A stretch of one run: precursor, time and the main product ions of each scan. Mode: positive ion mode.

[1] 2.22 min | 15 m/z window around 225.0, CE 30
strong (>30%): 93.070 165.054 173.060 192.962 199.018 215.013 224.128 224.927
medium (5-30%): 51.941 53.039 55.935 56.966 58.066 60.081 61.011 72.938 79.055 84.960 90.948 91.055 95.050 100.113 119.049 121.065 141.001 159.014 178.123 192.911 196.933 208.883 210.969 217.010 219.047 220.884 222.112 225.132

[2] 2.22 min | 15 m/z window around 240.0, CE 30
strong (>30%): 72.938 208.883 224.927 226.893 226.964 234.969
medium (5-30%): 51.941 55.935 58.066 84.960 89.060 90.948 133.086 175.018 180.888 180.984 185.060 186.927 196.932 199.017 199.976 202.912 203.013 210.969 215.901 217.987 218.868 220.884 222.961 223.019 224.899 224.967 228.982 229.030 232.973 236.878

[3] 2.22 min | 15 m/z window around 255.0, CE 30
strong (>30%): 163.039 196.956 234.969 252.979
medium (5-30%): 51.941 55.935 61.011 72.938 90.948 134.956 135.044 143.060 145.028 150.951 152.967 164.042 168.962 178.946 197.039 206.974 208.883 215.049 218.869 219.875 220.884 223.018 224.928 224.984 232.974 236.877 237.033 248.970 250.985 251.984 253.982 254.981

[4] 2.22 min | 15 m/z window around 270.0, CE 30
strong (>30%): 163.039 252.979
medium (5-30%): 51.941 55.935 72.938 90.948 135.044 145.028 164.042 174.091 205.966 208.884 218.868 219.875 223.018 223.976 226.894 234.969 235.972 236.878 251.971 253.982 255.018 269.982
weak (<5%): 57.071 71.086 89.039 117.034 175.095 209.891 225.886 248.946 254.981 264.914 265.953 266.958

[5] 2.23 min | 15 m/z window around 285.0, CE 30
strong (>30%): 163.039
medium (5-30%): 51.941 55.935 57.071 72.938 81.070 89.060 90.948 95.086 107.049 116.071 123.044 133.086 135.044 139.039 145.029 164.042 205.966 208.883 218.868 219.874 220.886 223.019 223.976 226.893 234.969 236.878 251.012 252.979 255.017 269.982 273.028 273.055 274.910 276.874 283.263

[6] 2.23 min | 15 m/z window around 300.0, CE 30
strong (>30%): 163.039 218.868 226.894 252.979
medium (5-30%): 51.941 55.935 72.938 90.948 135.044 136.062 145.029 149.023 164.042 197.891 205.966 208.882 219.872 220.885 223.019 223.976 224.928 225.885 234.968 236.878 248.984 251.971 254.888 255.018 265.951 268.904 269.980 273.028 276.875 283.998 285.002 295.092

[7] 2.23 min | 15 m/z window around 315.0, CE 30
strong (>30%): 77.042 93.037 163.039
medium (5-30%): 51.941 61.011 72.938 79.022 83.086 90.948 91.058 93.042 105.073 134.956 135.044 145.028 150.951 152.966 164.042 168.961 208.883 218.869 220.669 222.970 223.017 224.928 252.976 256.091 266.978 268.993 276.872 284.999 300.994 304.811 307.029 313.148 315.013

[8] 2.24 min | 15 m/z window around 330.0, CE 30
strong (>30%): 69.045 89.060 93.037 98.985 107.049 163.039 169.069 171.100 182.096 328.239 329.324
medium (5-30%): 51.941 61.011 72.081 72.938 75.027 77.042 90.948 91.058 133.086 135.044 136.062 143.061 147.149 150.951 152.966 167.073 174.091 178.946 183.100 196.957 218.868 285.001 300.995 315.012 325.291

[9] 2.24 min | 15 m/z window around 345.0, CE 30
strong (>30%): 107.049 165.091
medium (5-30%): 85.029 108.053 136.061 166.094 180.087 344.171
weak (<5%): 61.029 69.034 75.027 77.042 81.034 91.058 93.037 97.029 105.073 127.039 145.049 163.039 182.118 329.324 330.325 345.172

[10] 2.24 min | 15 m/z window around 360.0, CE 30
strong (>30%): 163.039
medium (5-30%): 51.941 52.278 53.004 55.935 58.154 72.938 73.029 77.002 79.022 84.475 84.535 85.029 90.948 91.761 102.401 104.487 107.050 112.112 135.044 139.312 145.029 203.280 205.807 223.018 285.816 308.454 320.949 326.850 335.710 352.917 358.963

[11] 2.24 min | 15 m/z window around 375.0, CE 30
strong (>30%): 234.989 237.021
medium (5-30%): 55.935 72.938 90.948 107.050 132.958 144.958 158.974 163.039 168.958 176.984 177.000 178.979 186.969 195.011 196.990 204.979 211.977 216.980 220.989 232.989 235.026 238.023 252.008 278.023 279.032 291.031 323.021
weak (<5%): 51.941 162.969 198.969 235.993 253.001 292.035 352.902

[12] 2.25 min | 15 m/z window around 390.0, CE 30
strong (>30%): 149.023 163.039 251.034
medium (5-30%): 71.086 72.938 107.050 117.034 135.044 145.028 150.026 163.018 164.042 165.091 167.034 175.019 201.714 214.422 226.107 226.893 227.013 233.023 239.021 241.017 252.980 265.793 292.903 349.114 351.107 352.976 369.112 378.990 383.067 384.064 384.729 387.130 389.064

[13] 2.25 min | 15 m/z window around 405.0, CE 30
strong (>30%): 163.039 237.027 365.090
medium (5-30%): 51.941 57.275 62.024 66.507 76.040 98.976 107.049 116.986 117.034 117.992 122.593 128.986 135.044 135.363 145.029 164.043 180.133 208.884 211.178 219.018 221.048 226.894 405.140

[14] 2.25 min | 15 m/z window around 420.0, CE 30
strong (>30%): 57.071 71.086 85.102 149.023 163.039 381.063
medium (5-30%): 51.941 72.090 79.151 85.029 89.040 107.049 117.034 127.148 135.044 145.029 145.209 150.027 158.975 164.043 174.091 176.986 196.407 226.893 234.969 234.990 237.020 254.986 275.023 291.032 378.988 380.065 381.306 382.069 410.919 417.039

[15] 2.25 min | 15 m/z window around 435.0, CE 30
strong (>30%): 163.039 175.073
medium (5-30%): 51.941 52.772 64.074 70.107 87.927 107.050 120.045 135.045 159.632 226.897 239.021 294.111 307.120 383.063 385.061

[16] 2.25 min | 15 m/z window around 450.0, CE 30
strong (>30%): 149.023 163.039
medium (5-30%): 51.941 55.935 71.086 91.058 117.503 164.043 172.156 187.778 233.353 428.130 429.135 445.159

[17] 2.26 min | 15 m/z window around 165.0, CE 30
strong (>30%): 107.049 135.044 145.028 163.039
medium (5-30%): 55.935 61.011 72.938 79.055 84.960 89.039 90.948 102.971 104.964 116.966 117.034 122.974 123.945 130.982 132.959 136.047 144.998 157.010 159.014 164.042
weak (<5%): 56.943 102.948 105.935 108.053 108.959 120.981 139.035 141.015 146.032 150.969 155.030 158.991

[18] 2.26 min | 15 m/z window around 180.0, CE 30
strong (>30%): 150.951 163.039 174.091
medium (5-30%): 51.941 55.935 61.011 72.938 79.022 90.948 119.951 125.961 131.073 132.959 134.956 135.044 143.073 145.028 152.967 159.013 159.068 163.977 168.962 173.006 175.095 177.956
weak (<5%): 89.940 102.948 105.034 133.959 136.953 158.991 160.074 164.043 169.045 171.026 174.985

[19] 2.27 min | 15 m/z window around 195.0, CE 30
strong (>30%): 188.107 194.117
medium (5-30%): 51.941 55.935 58.066 59.074 61.011 72.938 74.097 83.073 84.960 89.060 90.948 91.055 132.959 134.956 135.044 150.951 152.966 157.010 163.039 163.977 166.994 168.961 168.974 173.005 174.091 174.985 177.956 184.969 185.006 186.936 187.021 189.001 189.111 195.087

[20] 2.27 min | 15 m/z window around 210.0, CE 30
strong (>30%): 51.941 55.935 61.011 62.019 72.938 90.948 95.050 108.959 134.956 138.055 141.000 150.951 152.966 157.010 158.027 168.961 173.006 178.946 180.961 189.000 196.934 196.956 198.986 202.964 203.016
medium (5-30%): 71.930 79.022 99.044 105.917 179.000 186.936 186.969 192.962 199.017 201.923 203.938

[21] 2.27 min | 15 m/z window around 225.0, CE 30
strong (>30%): 58.066 93.070 165.055 192.962 199.018 215.013 224.128 224.927
medium (5-30%): 51.941 53.039 55.935 60.082 61.011 72.938 79.055 84.960 90.948 90.977 91.055 95.049 100.112 119.049 121.065 141.000 159.014 173.060 178.122 192.910 196.932 208.883 210.921 210.969 219.047 220.884 222.112 225.131

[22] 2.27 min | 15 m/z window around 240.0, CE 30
strong (>30%): 208.883 224.927 226.893 226.964
medium (5-30%): 51.941 55.935 57.071 58.066 72.938 84.960 89.060 90.948 133.086 180.888 180.984 186.927 192.961 196.933 197.891 199.018 199.976 202.911 210.969 215.901 217.987 218.869 220.884 220.922 222.961 224.898 225.896 228.981 229.029 232.973 234.969 236.877

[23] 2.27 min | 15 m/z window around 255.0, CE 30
strong (>30%): 51.941 55.935 72.938 90.948 134.956 150.951 152.967 163.039 178.946 196.956 208.883 218.868 220.884 234.970 252.979
medium (5-30%): 57.071 84.960 108.959 132.959 168.961 183.925 199.977 209.891 215.901 219.876 223.018 224.926 225.886 226.894 236.878 240.940 243.965 248.878 248.968 250.983 253.881

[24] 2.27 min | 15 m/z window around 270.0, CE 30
strong (>30%): 163.039 218.868 252.979
medium (5-30%): 51.941 55.935 57.071 69.070 71.086 72.938 83.086 85.102 90.948 95.086 97.102 135.044 145.029 164.042 174.091 197.891 205.965 208.883 215.902 219.874 220.884 223.018 223.977 224.927 225.886 226.894 234.969 236.878 253.881 253.982 262.983 264.913 269.982

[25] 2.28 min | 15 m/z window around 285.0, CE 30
strong (>30%): 89.060 163.039 218.868 283.262
medium (5-30%): 51.941 55.935 69.071 72.938 81.070 90.948 95.086 102.949 109.101 116.071 123.044 135.044 139.039 149.024 164.042 180.888 197.891 208.883 219.872 220.884 223.976 224.927 226.894 234.969 236.878 248.880 252.978 253.880 273.055 274.911 276.874 282.222

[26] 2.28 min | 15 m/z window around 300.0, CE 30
strong (>30%): 51.941 55.935 136.062 161.071 163.039 208.883 218.868 226.893 236.879 252.980 254.887 268.904
medium (5-30%): 57.071 61.011 69.070 72.938 89.060 90.948 105.034 111.055 139.050 149.024 179.034 180.889 205.966 219.872 223.976 224.899 224.927 225.886 250.894 251.971 269.982 274.910 276.874 283.996

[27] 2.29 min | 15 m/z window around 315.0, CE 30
strong (>30%): 51.941 55.935 61.011 72.938 77.042 79.022 91.058 93.037 163.039 218.868 256.090 258.902 308.901 313.149
medium (5-30%): 57.071 64.244 67.055 71.086 75.027 83.086 84.081 91.761 98.919 119.088 132.958 134.957 150.951 157.342 157.852 185.517 224.927 225.885 226.894 236.879 274.911 301.892

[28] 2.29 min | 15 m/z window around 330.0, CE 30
strong (>30%): 75.027 89.060 93.037 98.985 136.062 143.060 163.038 182.096 328.238
medium (5-30%): 51.941 55.935 61.011 62.019 69.046 72.081 77.042 84.081 90.948 91.058 107.049 133.086 147.148 150.951 152.967 167.073 171.099 174.993 178.946 183.100 196.956 218.869 226.894 236.880 325.292 328.900 329.323

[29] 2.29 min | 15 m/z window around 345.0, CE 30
strong (>30%): 107.049 165.091
medium (5-30%): 61.011 75.027 77.042 85.029 91.058 93.037 108.053 136.062 166.094 180.087 329.323 330.325 344.169
weak (<5%): 51.941 57.071 59.032 69.034 71.086 73.047 79.022 83.086 89.060 97.029 97.101 105.073 109.029 119.089 127.039 133.086 145.049 182.118 327.202 343.340 345.175

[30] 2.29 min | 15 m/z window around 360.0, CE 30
strong (>30%): 50.885 51.941 55.935 58.066 60.344 70.066 72.081 72.938 84.081 84.960 90.948 90.977 112.112 129.139 153.067 163.039 175.135 180.888 219.874 285.342 295.590 300.907 336.805 346.824
medium (5-30%): 66.280 99.648

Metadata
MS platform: Thermo Q Exactive Orbitrap
Method: positive ion mode, C18 reversed phase
Run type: standard
Material: small molecule standard mixes
This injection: chromatography: Reversed phase; Thermo Hypersil GOLD aQ C18 (100 x 2.1mm,1.9um); pulldowngroup: standards; sample source: standards (STD)
Dataset: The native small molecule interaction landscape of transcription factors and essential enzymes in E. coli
